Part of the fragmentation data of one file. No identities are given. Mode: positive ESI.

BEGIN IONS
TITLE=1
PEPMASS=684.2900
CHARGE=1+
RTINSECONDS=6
666.3716 100
665.4734 50
637.9828 44
667.5336 44
637.0660 39
599.0905 38
566.2852 37
537.2924 37
664.8130 37
505.1567 34
600.1166 32
647.4767 30
567.3235 27
639.0336 26
601.0150 25
342.1655 25
614.8615 24
341.2257 23
595.3710 22
536.4313 22
615.9789 21
624.1580 21
527.2947 19
503.0376 18
499.2901 17
639.9127 17
568.2280 17
521.4603 15
END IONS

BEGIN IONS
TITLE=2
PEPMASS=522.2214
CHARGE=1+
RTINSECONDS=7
180.0997 100
504.4250 48
503.4580 30
505.5499 20
437.0456 15
387.2435 10
375.2709 9
477.7013 7
454.1720 7
514.5168 7
486.8166 7
447.4310 6
404.3853 5
343.0887 5
405.4533 5
394.4249 5
407.3268 5
452.3606 4
453.2339 4
156.0448 4
299.1766 3
233.1314 3
294.0541 3
360.1337 3
253.2044 3
END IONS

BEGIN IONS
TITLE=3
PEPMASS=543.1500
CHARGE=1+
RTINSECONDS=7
525.2662 100
524.3696 74
363.1200 38
426.2794 32
497.1622 31
458.2088 29
396.1435 26
364.1906 22
425.2180 21
526.2571 21
395.2296 20
496.1003 20
474.0920 18
498.3477 17
459.1661 15
475.1883 14
380.6898 13
483.1744 13
484.3229 11
347.2572 10
500.3537 10
414.3151 10
180.0281 10
499.3305 10
453.0996 10
507.2638 9
257.0488 9
397.2446 9
END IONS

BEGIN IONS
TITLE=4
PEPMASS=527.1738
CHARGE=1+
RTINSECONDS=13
365.1793 100
347.2184 84
467.1910 64
509.3305 30
366.1989 14
348.1884 13
468.2369 12
510.3289 9
525.6410 9
305.1705 6
407.2256 5
203.1848 5
301.1989 3
185.0459 3
END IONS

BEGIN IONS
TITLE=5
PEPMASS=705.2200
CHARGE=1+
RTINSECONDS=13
687.3785 100
686.4319 72
688.3881 60
543.1964 58
657.9926 53
557.2367 53
620.0232 51
620.9420 50
587.2637 44
363.1601 44
362.1683 41
588.5055 37
659.1960 34
685.5123 31
525.0801 27
558.1498 27
645.4316 26
660.0831 23
526.1232 23
644.2873 21
586.4265 21
621.8827 20
585.1165 20
636.2642 20
590.3317 20
618.3203 19
637.1670 18
661.2579 18
END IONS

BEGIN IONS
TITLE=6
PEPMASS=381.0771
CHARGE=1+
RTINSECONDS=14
202.0787 100
335.1985 20
363.1467 18
233.1070 18
362.1055 13
364.2217 11
156.1617 9
140.1646 8
243.9890 7
234.1760 6
226.1440 6
264.2933 6
336.3422 5
296.0559 5
314.1314 5
158.0030 5
292.1684 4
344.1876 4
263.2067 4
245.9712 4
242.1419 4
229.9742 3
372.3311 3
235.1965 3
201.1533 3
250.1811 3
END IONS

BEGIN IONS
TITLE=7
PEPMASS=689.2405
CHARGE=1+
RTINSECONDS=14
527.2136 100
629.2682 65
509.2266 61
347.1740 29
365.3044 27
671.3754 22
528.2258 21
630.3789 15
510.2309 12
569.2292 11
467.2765 9
670.6569 5
672.2993 5
669.8060 4
END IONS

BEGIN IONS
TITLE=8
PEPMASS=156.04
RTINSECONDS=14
112.2301 100
97.2473 13
74.2664 7
END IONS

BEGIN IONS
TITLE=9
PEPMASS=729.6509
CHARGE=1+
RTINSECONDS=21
711.6161 100
710.6665 69
712.6237 64
376.3932 30
683.6470 23
685.4872 16
612.2638 13
682.9792 13
582.2258 12
527.3228 12
684.5554 12
686.4861 10
550.1417 9
613.2878 9
598.4597 9
611.1320 9
583.4058 8
699.4425 8
609.9380 7
669.1755 7
574.3666 7
667.1486 7
671.1564 6
639.3790 6
657.6205 6
670.1025 6
501.3734 6
542.2657 6
END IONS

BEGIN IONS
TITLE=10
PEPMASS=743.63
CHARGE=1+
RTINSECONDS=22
725.6810 100
726.6512 93
724.5713 44
390.6764 36
392.3153 29
698.6572 29
671.6981 23
700.5860 15
707.5262 12
572.6040 12
599.5006 11
697.8193 11
708.2262 11
407.1899 10
727.5948 10
544.6575 10
684.7026 9
611.3561 9
715.7981 9
586.6439 9
601.5580 9
427.3956 9
701.3655 9
602.4669 8
375.8782 8
416.6626 8
487.8124 8
682.5356 8
END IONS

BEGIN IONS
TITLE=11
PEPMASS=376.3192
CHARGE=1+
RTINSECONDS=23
258.3057 100
357.2922 72
230.0772 67
358.2522 65
140.1595 52
359.2349 44
257.2415 34
228.0461 20
287.2910 10
360.1991 9
345.3370 8
214.1946 8
332.2630 8
329.2939 8
286.3083 7
315.3576 7
261.2188 7
366.1521 7
294.9862 6
242.2505 6
285.2338 6
333.3550 6
316.1818 6
366.7755 5
340.3264 5
245.2843 5
260.3167 5
339.2427 5
END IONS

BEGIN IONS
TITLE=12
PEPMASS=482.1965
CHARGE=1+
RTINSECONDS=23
140.0978 100
463.3737 76
464.5023 73
303.2599 41
364.2997 19
465.3640 13
365.3108 12
423.2192 8
437.3315 7
334.0385 7
436.1749 7
335.0621 7
446.3317 6
447.2291 6
438.3127 6
435.2622 5
439.2190 5
393.2378 5
353.2457 5
302.2650 5
421.3727 5
354.3404 5
180.1912 4
350.1534 4
367.3085 4
321.1973 4
344.2848 4
392.3134 4
END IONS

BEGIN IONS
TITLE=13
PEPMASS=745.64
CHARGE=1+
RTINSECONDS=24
727.2012 100
726.3510 61
728.2599 35
627.2680 29
700.5455 21
684.4479 21
598.2980 19
583.3032 19
527.4615 17
628.1967 17
629.3522 13
554.1732 12
582.3621 11
735.4998 10
702.4169 10
624.3290 9
701.5367 9
709.3322 9
691.8638 9
553.4690 8
576.3031 8
708.3737 7
528.9382 7
517.4351 7
671.2583 7
523.0964 7
655.4981 7
697.6382 7
END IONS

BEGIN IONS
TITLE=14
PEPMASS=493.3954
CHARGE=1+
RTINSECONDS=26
474.5162 100
475.4432 36
476.5082 13
448.3845 8
447.3688 8
446.5291 4
449.3384 4
434.4776 4
394.3468 4
457.5306 4
364.4385 4
320.2234 4
392.3332 4
450.5138 3
463.3262 3
END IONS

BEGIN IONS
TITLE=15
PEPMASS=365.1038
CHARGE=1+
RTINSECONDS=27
347.2625 100
305.1193 84
346.3234 62
203.1454 56
348.3060 18
329.3555 8
334.3298 7
318.3388 6
321.3020 6
320.3861 6
307.3639 4
306.2874 4
319.2644 4
328.3961 4
293.3072 4
250.1998 4
185.2004 4
275.3065 4
251.2252 3
236.2943 3
308.3646 3
303.3422 3
END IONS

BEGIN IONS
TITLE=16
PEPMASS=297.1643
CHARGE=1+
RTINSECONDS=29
278.1821 100
279.2197 44
280.2034 44
252.2404 14
250.1962 11
208.1647 10
253.2272 7
140.1362 6
251.1762 6
226.1672 6
237.2366 6
236.2883 5
266.2170 4
207.2324 4
234.2596 4
209.2438 4
210.1800 4
239.2792 4
180.1727 4
166.1682 3
END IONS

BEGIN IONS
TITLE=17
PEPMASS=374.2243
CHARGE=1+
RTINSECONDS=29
357.2300 100
355.2502 64
329.3007 18
285.0926 13
303.1988 11
187.2082 11
331.1888 11
140.1489 11
256.1414 10
283.0383 10
343.0699 9
358.3727 9
273.2951 9
314.2997 9
345.2928 8
275.0569 8
339.4136 8
261.2985 7
227.0777 7
295.3443 7
327.1512 6
289.1716 6
254.0331 5
284.2103 5
347.3014 5
301.0042 5
366.0999 5
225.0761 5
END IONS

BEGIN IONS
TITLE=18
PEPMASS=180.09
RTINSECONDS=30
162.0455 100
137.1746 40
161.0578 29
135.1285 20
163.1571 15
151.0033 14
155.1289 12
154.0879 9
153.1427 9
152.1404 9
144.1040 9
111.1208 8
138.0923 7
133.0186 4
166.0364 4
103.9086 4
110.0701 3
157.8933 3
END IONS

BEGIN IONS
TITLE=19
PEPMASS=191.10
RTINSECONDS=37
174.0753 100
175.1122 27
173.1306 27
122.9616 16
172.1661 12
181.8511 9
127.0565 6
146.0149 5
163.1038 4
148.0703 4
145.0856 4
144.1210 3
147.1852 3
149.0667 3
END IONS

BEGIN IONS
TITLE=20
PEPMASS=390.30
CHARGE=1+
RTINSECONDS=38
373.2342 100
372.2450 91
371.2804 51
345.1820 33
322.9981 24
322.1486 21
343.1759 18
333.2661 18
331.1541 17
381.4699 15
347.1004 14
344.1114 13
346.2077 13
275.3355 11
320.9041 10
305.1782 9
317.2616 9
319.3469 9
307.1652 8
140.1589 8
355.3099 8
329.2967 8
277.3084 8
361.3546 8
301.2809 7
274.0093 7
326.3584 7
230.2165 7
END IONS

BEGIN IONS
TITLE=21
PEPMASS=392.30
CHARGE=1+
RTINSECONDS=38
373.1263 100
375.2498 91
374.2388 80
347.2198 38
325.0499 31
323.1487 30
345.1382 30
333.3534 21
346.1932 21
349.0953 20
324.2088 19
279.1923 19
382.4202 17
246.0606 17
305.0096 17
281.2327 17
301.9139 16
355.2585 14
149.1665 14
348.1677 13
301.2005 12
295.9588 12
335.1615 12
307.1033 10
319.3712 10
278.2163 10
317.2889 9
361.3396 9
END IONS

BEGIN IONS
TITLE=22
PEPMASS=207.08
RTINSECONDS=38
122.9056 100
190.0948 20
189.0872 19
188.1390 8
147.1141 6
162.2083 3
91.0120 3
197.1778 3
END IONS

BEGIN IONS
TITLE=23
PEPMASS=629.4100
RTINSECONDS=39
611.0243 100
610.1694 71
612.0310 64
560.9095 47
544.9672 37
582.8889 35
560.2154 32
561.8931 31
583.9281 26
546.0288 24
570.0153 19
570.7874 17
569.0707 15
543.9125 14
562.9862 14
568.0581 14
548.0309 14
467.1503 12
571.9739 12
565.2251 12
556.9781 12
619.1370 11
600.8638 10
559.1926 10
605.6422 9
542.9977 9
584.8917 9
509.1944 9
END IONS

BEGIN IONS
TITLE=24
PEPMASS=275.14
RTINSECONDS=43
190.9415 100
206.9414 61
122.9250 34
END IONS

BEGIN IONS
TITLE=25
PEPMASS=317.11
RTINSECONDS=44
249.0690 100
248.1683 64
299.3350 38
231.9620 30
272.0258 23
273.2460 22
233.1782 22
307.3413 15
300.2665 14
182.1470 13
166.0298 12
234.0285 12
228.1455 12
274.0657 10
288.2295 10
297.8141 9
147.1335 8
271.1873 8
201.2237 7
226.1133 7
280.0922 7
229.1710 7
260.2278 6
254.1222 6
196.2115 6
287.1001 5
180.9608 5
255.1950 5
END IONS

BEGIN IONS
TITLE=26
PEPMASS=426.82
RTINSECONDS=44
275.0042 100
408.3832 74
290.8805 56
409.2805 40
342.9429 27
342.0643 25
367.1646 24
357.9579 19
358.9980 19
290.2167 13
391.3456 12
366.2759 12
307.1902 10
337.2481 9
246.1087 8
273.9319 8
207.0026 8
336.2708 8
191.0870 7
368.3734 7
284.1936 7
345.2915 7
266.2029 6
338.2539 6
390.3228 6
306.2252 6
312.2251 6
397.2715 6
END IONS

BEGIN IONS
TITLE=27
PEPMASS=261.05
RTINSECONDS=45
192.9463 100
125.0528 84
192.1430 57
243.1991 40
148.0893 24
173.2104 23
129.0978 18
122.9962 18
244.2684 17
147.1339 11
123.9985 9
215.2463 9
224.1627 7
190.7960 6
217.2474 6
130.1243 5
189.1708 4
225.2459 4
226.1458 4
216.2608 4
214.1249 4
118.1409 4
171.2077 3
251.2872 3
177.0200 3
174.9586 3
END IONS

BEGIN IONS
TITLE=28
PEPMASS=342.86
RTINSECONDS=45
274.9002 100
258.9538 78
324.1787 45
325.1432 26
207.0115 21
326.2953 17
180.1462 14
162.1533 10
190.9348 9
118.0851 8
258.2662 7
306.0710 6
297.3530 5
163.0262 5
284.2820 4
298.2833 4
205.9754 3
307.2871 3
308.1815 3
229.0862 3
END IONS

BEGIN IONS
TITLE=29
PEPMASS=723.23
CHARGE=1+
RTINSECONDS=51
705.3876 100
704.3326 80
706.4340 43
381.1419 34
527.2789 29
605.4329 17
576.2832 17
575.2893 16
595.4615 16
678.3083 16
594.3179 16
606.2482 16
610.3990 15
609.3286 15
679.2739 15
560.3102 14
380.2513 14
219.0877 13
603.1744 13
577.4813 12
662.3656 12
531.2554 11
494.4151 10
688.3741 10
661.4448 10
602.0693 10
607.3642 10
686.3130 9
END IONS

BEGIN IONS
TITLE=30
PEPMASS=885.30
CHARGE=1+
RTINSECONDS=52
866.9480 100
865.9001 62
867.9889 27
450.5500 11
841.3988 8
478.5679 7
448.6511 6
465.6544 6
380.2366 5
451.6998 5
689.1475 5
848.8041 5
435.5088 5
737.1207 5
865.2756 4
840.4436 4
466.5722 4
476.4329 4
786.0851 4
479.5137 4
392.3748 3
492.7877 3
394.4461 3
853.7793 3
420.7186 3
543.1808 3
839.4867 3
518.8290 3
END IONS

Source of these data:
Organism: Bacillus
MS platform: LTQ FT
Method: nanoDESI LTQ FT
Material: bacterial colony
Project: MS/MS networking guided analysis of molecule and gene cluster families - Figure 1
MassIVE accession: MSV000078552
